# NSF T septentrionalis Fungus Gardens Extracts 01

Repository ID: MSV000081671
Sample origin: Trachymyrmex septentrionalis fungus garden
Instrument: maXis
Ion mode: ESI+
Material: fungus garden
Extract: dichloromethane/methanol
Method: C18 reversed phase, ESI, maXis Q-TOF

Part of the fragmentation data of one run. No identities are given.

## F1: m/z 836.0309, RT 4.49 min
#m/z, I [%]
304.1552, 14
305.1664, 15
329.1658, 13
431.2659, 14
467.3051, 13
473.2776, 14
484.6510, 12
489.2050, 13
548.2501, 14
575.4855, 13
699.2439, 13
763.2885, 14
808.0053, 100
836.0236, 45

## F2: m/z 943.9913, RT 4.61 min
#m/z, I [%]
373.1958, 24
445.3057, 15
446.5365, 15
472.1198, 14
555.7942, 16
570.1188, 17
574.8608, 14
587.9971, 15
667.0940, 14
697.2161, 14
733.0891, 14
754.1236, 19
922.0197, 16
943.9969, 100

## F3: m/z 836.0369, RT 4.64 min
#m/z, I [%]
364.6643, 17
422.1011, 16
424.1623, 18
435.1703, 15
447.1440, 16
469.2806, 17
525.0530, 15
590.1017, 20
612.1165, 15
650.3152, 19
807.9990, 100
808.0532, 30
809.0143, 21
836.0369, 32

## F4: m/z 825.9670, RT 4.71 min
#m/z, I [%]
217.1359, 9
285.1892, 9
299.0346, 7
346.2016, 8
360.0815, 8
377.2555, 7
405.2220, 9
412.2713, 9
501.3067, 8
537.2535, 9
558.9412, 7
625.3113, 9
822.0118, 11
825.9626, 100

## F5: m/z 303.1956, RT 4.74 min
#m/z, I [%]
187.1164, 49
189.0556, 16
197.1308, 36
199.0606, 16
208.0981, 16
211.1440, 28
215.1434, 18
229.1888, 15
232.1718, 16
239.1818, 21
257.1878, 96
258.1920, 26
285.1804, 17
303.1932, 100

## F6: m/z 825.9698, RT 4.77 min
#m/z, I [%]
329.2135, 7
374.1782, 7
413.1317, 7
423.0603, 9
459.1403, 6
521.2081, 6
531.6284, 8
534.1729, 6
665.2573, 7
672.6849, 8
772.3119, 7
822.0194, 13
823.0224, 7
825.9648, 100

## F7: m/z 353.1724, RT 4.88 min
#m/z, I [%]
201.1283, 25
201.1589, 28
213.1296, 19
239.1434, 17
243.2175, 25
251.1756, 31
252.1822, 48
269.1881, 60
270.1914, 42
271.2100, 51
298.1912, 21
335.2187, 23
345.1757, 19
353.1697, 100

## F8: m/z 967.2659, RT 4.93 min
#m/z, I [%]
177.0541, 32
287.0542, 100
288.0558, 26
325.1102, 31
326.1166, 15
337.1072, 17
342.1105, 13
355.1161, 25
373.1301, 36
631.1340, 19
659.1664, 16
681.2305, 14
682.2311, 17
921.9931, 23

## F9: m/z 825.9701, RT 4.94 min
#m/z, I [%]
211.1118, 9
262.9837, 9
294.1063, 9
330.1150, 10
459.8570, 10
495.3094, 12
511.2619, 9
527.3365, 10
531.3129, 11
611.6522, 9
666.2775, 12
669.2852, 8
822.0301, 15
825.9698, 100

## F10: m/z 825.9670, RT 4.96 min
#m/z, I [%]
327.0925, 15
355.1838, 16
418.1648, 12
503.0926, 19
542.0550, 11
553.0803, 14
561.9442, 14
566.2677, 14
583.9304, 12
584.2451, 14
607.9880, 11
695.9562, 11
822.0174, 11
825.9650, 100

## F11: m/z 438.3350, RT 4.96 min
#m/z, I [%]
181.0629, 10
211.0586, 11
213.1124, 10
225.0394, 9
245.1510, 9
248.0853, 7
251.1933, 9
281.1543, 8
285.1810, 10
327.2001, 8
392.2969, 11
403.2982, 8
408.1529, 8
438.3340, 100

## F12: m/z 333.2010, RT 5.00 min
#m/z, I [%]
171.1169, 9
187.0749, 100
188.0831, 11
199.0727, 23
199.0993, 8
203.1146, 8
213.0934, 21
227.1425, 14
267.1731, 10
269.1594, 18
273.1561, 7
274.1475, 10
315.1603, 45
316.1585, 26
